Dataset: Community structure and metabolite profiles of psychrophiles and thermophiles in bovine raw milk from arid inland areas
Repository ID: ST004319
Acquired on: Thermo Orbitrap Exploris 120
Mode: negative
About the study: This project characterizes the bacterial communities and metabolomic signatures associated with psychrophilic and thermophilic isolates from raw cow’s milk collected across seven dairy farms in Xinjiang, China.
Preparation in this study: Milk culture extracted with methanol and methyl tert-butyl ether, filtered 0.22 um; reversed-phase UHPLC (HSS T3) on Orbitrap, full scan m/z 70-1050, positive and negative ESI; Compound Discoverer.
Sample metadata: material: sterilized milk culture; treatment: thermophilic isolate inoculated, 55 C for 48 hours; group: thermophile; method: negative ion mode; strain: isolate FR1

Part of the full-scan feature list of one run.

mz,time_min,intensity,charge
213.9644,7.20,1.4e5,-
822.3722,7.20,1.8e5,-
819.4144,7.20,1.7e5,-
641.2008,7.20,1.6e5,-
712.6126,7.20,1.5e5,-
698.6328,7.20,1.4e5,-
895.3003,7.20,1.3e5,-
778.3945,7.20,1.2e5,-
377.2419,7.21,2.6e5,-
923.5968,7.21,2.3e5,-
715.1310,7.21,1.4e5,2
859.6274,7.21,1.4e5,-
620.2785,7.21,1.4e5,-
544.2815,7.21,1.3e5,-
697.2551,7.21,1.2e5,-
509.1715,7.21,2.2e5,-
585.3312,7.21,1.6e5,-
632.1722,7.21,1.6e5,-
797.5976,7.21,1.4e5,-
694.6381,7.21,1.3e5,-
527.3186,7.21,1.3e5,-
773.4081,7.22,1.9e5,-
806.5889,7.22,1.8e5,-
395.1878,7.22,1.6e5,-
497.0751,7.22,1.6e5,-
524.3349,7.22,1.6e5,-
686.4761,7.22,1.5e5,-
698.4862,7.22,1.5e5,-
724.9892,7.22,1.3e5,-
588.3284,7.22,1.2e5,-
388.2949,7.22,2.7e5,-
398.2067,7.22,2.3e5,-
575.3031,7.22,1.3e5,-
104.5276,7.22,1.2e5,-
987.7639,7.22,1.2e5,-
256.2370,7.22,1.2e5,-
529.2899,7.22,1.2e5,-
426.2924,7.23,2.9e5,-
130.0878,7.23,1.4e5,-
661.1477,7.23,2.2e5,-
660.3648,7.23,1.2e5,-
782.0989,7.23,1.1e5,-
708.4923,7.23,1.6e5,-
762.5388,7.23,1.5e5,-
800.5491,7.24,1.6e5,-
309.1024,7.24,1.4e5,-
634.4729,7.24,1.6e5,-
473.8736,7.24,1.4e5,-
409.4063,7.24,1.3e5,-
716.1609,7.24,1.3e5,-
597.4214,7.25,2.3e5,-
285.0661,7.25,1.3e5,-
167.0382,7.25,2.8e5,-
171.1032,7.25,2.6e5,-
339.2337,7.25,2.0e5,-
606.4813,7.25,1.3e5,-
314.7856,7.26,2.4e5,-
429.1271,7.26,2.4e5,-
562.2262,7.26,2.3e5,-
712.6116,7.26,1.7e5,-
698.5962,7.26,1.4e5,-
987.7647,7.26,1.2e5,-
604.4819,7.27,1.9e5,-
664.3955,7.27,1.9e5,-
719.3557,7.27,1.8e5,-
779.2140,7.27,1.8e5,-
494.3620,7.27,1.7e5,-
982.2064,7.27,1.7e5,-
622.1927,7.27,1.7e5,-
816.4464,7.27,1.4e5,-
573.4215,7.27,2.2e5,-
597.1349,7.27,2.1e5,-
341.1750,7.27,1.9e5,-
591.4680,7.27,1.9e5,-
662.3805,7.27,1.6e5,-
722.2469,7.27,1.5e5,-
792.2881,7.27,1.5e5,1
284.2684,7.27,1.3e5,-
777.3654,7.27,1.2e5,-
940.7977,7.27,1.1e5,-
701.4175,7.27,1.1e5,-
325.2759,7.27,1.3e5,-
449.3326,7.27,1.1e5,-
279.2337,7.28,1.7e5,-
877.5097,7.28,1.2e5,-
635.4045,7.28,2.7e5,-
576.4404,7.28,2.4e5,-
943.5698,7.28,1.7e5,-
840.5142,7.28,1.7e5,-
686.6232,7.29,1.6e5,-
294.1803,7.29,1.5e5,-
239.0670,7.29,1.4e5,-
116.9363,7.30,2.2e5,-
806.5484,7.30,2.1e5,-
493.3392,7.30,1.6e5,-
632.1725,7.30,1.4e5,-
545.4075,7.30,2.1e5,-
561.4215,7.31,1.9e5,-
762.5389,7.31,1.2e5,-
349.2423,7.31,2.3e5,-
717.4187,7.31,2.0e5,-
297.0481,7.31,1.8e5,-
698.3886,7.31,1.8e5,-
773.4079,7.31,1.6e5,-
770.5258,7.31,1.6e5,-
782.0984,7.31,1.4e5,-
677.1997,7.31,1.4e5,-
585.2999,7.31,1.4e5,-
827.1632,7.31,1.2e5,-
215.8601,7.31,1.2e5,-
754.3738,7.31,1.2e5,-
551.1960,7.31,1.1e5,-
411.3856,7.31,1.1e5,-
437.2772,7.32,1.9e5,-
725.1597,7.32,1.4e5,-
309.1024,7.32,1.4e5,-
614.3951,7.32,1.3e5,-
873.7430,7.32,1.3e5,-
544.2817,7.32,1.1e5,-
795.7114,7.32,2.4e5,-
551.3052,7.32,1.8e5,-
644.3704,7.32,1.7e5,-
886.5537,7.32,1.7e5,-
698.6328,7.32,1.7e5,-
327.2915,7.32,1.4e5,-
443.3390,7.32,1.4e5,-
554.3394,7.32,1.3e5,-
814.3390,7.32,1.3e5,-
659.1901,7.32,1.2e5,-
697.2536,7.32,1.2e5,-
642.4798,7.33,2.6e5,-
455.3544,7.33,2.2e5,-
836.5586,7.33,1.9e5,-
662.1443,7.33,1.7e5,-
898.7010,7.33,1.6e5,-
482.3345,7.33,1.5e5,-
445.2048,7.33,1.5e5,-
900.5404,7.33,1.4e5,-
588.3298,7.33,1.4e5,-
575.3035,7.33,1.3e5,-
100.9263,7.33,1.3e5,-
700.4955,7.33,2.0e5,-
932.7107,7.33,1.7e5,-
846.1104,7.33,1.5e5,-
664.3076,7.33,1.2e5,-
455.2331,7.34,1.6e5,-
100.9614,7.34,1.4e5,-
284.2685,7.34,1.2e5,-
688.5243,7.34,2.7e5,-
800.5558,7.34,1.3e5,-
930.5556,7.34,1.2e5,-
817.3236,7.35,9.4e4,-
740.5261,7.36,1.2e5,-
406.3084,7.36,1.1e5,-
923.5968,7.36,1.1e5,-
939.7948,7.36,1.0e5,-
511.0978,7.36,9.9e4,-
817.5172,7.36,2.3e5,-
670.4563,7.36,1.3e5,-
508.3512,7.36,1.3e5,-
793.2868,7.36,1.3e5,-
640.2817,7.37,1.7e5,-
215.8600,7.37,1.3e5,-
736.5226,7.37,9.6e4,-
989.7704,7.38,1.7e5,-
417.8119,7.39,1.8e5,-
579.1446,7.39,1.7e5,-
722.2470,7.39,1.6e5,-
201.0411,7.39,1.5e5,-
817.5707,7.39,1.3e5,-
447.0847,7.39,1.2e5,-
961.6096,7.39,1.1e5,-
411.3855,7.39,1.1e5,-
655.4235,7.39,2.2e5,-
774.1813,7.39,1.4e5,-
751.5059,7.39,1.3e5,-
394.8089,7.40,1.3e5,-
985.6457,7.40,1.2e5,-
866.5944,7.40,1.2e5,-
660.4918,7.40,2.2e5,-
439.8252,7.40,1.8e5,-
966.2187,7.40,1.6e5,-
723.3443,7.40,1.6e5,-
770.5254,7.40,1.5e5,-
408.1908,7.40,1.3e5,-
806.5881,7.40,1.1e5,-
327.2914,7.41,1.6e5,-
763.5797,7.41,1.4e5,-
576.1871,7.41,1.4e5,-
284.2683,7.41,1.2e5,-
611.1627,7.41,1.1e5,-
753.2287,7.41,1.8e5,-
318.7789,7.41,1.7e5,-
409.2195,7.41,1.3e5,-
767.5090,7.41,1.3e5,-
694.6384,7.41,1.3e5,-
449.8641,7.41,1.2e5,-
544.2815,7.41,1.2e5,-
777.3652,7.41,1.2e5,-
521.4052,7.42,2.0e5,-
529.3177,7.42,1.9e5,-
406.3078,7.42,1.3e5,-
939.5343,7.42,1.3e5,-
677.2001,7.42,1.1e5,-
672.5274,7.42,2.2e5,-
587.4378,7.43,2.7e5,-
548.4452,7.43,1.5e5,-
137.9871,7.43,1.4e5,-
641.3470,7.43,1.1e5,-
163.1084,7.44,1.8e5,-
817.5732,7.44,1.7e5,-
827.1618,7.44,1.5e5,-
239.0676,7.44,1.2e5,-
673.5242,7.44,1.1e5,-
132.9239,7.44,9.9e4,-
265.1488,7.44,9.6e4,-
795.5977,7.45,2.0e5,-
898.7011,7.45,1.4e5,-
100.9263,7.45,1.4e5,-
134.8658,7.45,1.2e5,-
777.5582,7.45,2.3e5,-
599.3658,7.45,1.8e5,-
778.5617,7.46,2.0e5,-
349.2060,7.46,1.8e5,-
700.4866,7.46,1.8e5,-
482.3347,7.46,1.5e5,-
664.3071,7.46,1.3e5,-
699.5816,7.46,1.3e5,-
571.1127,7.46,1.2e5,-
116.9365,7.46,2.1e5,-
899.7585,7.46,1.2e5,-
987.7627,7.47,1.3e5,-
861.3346,7.47,1.3e5,-
628.5540,7.47,1.3e5,-
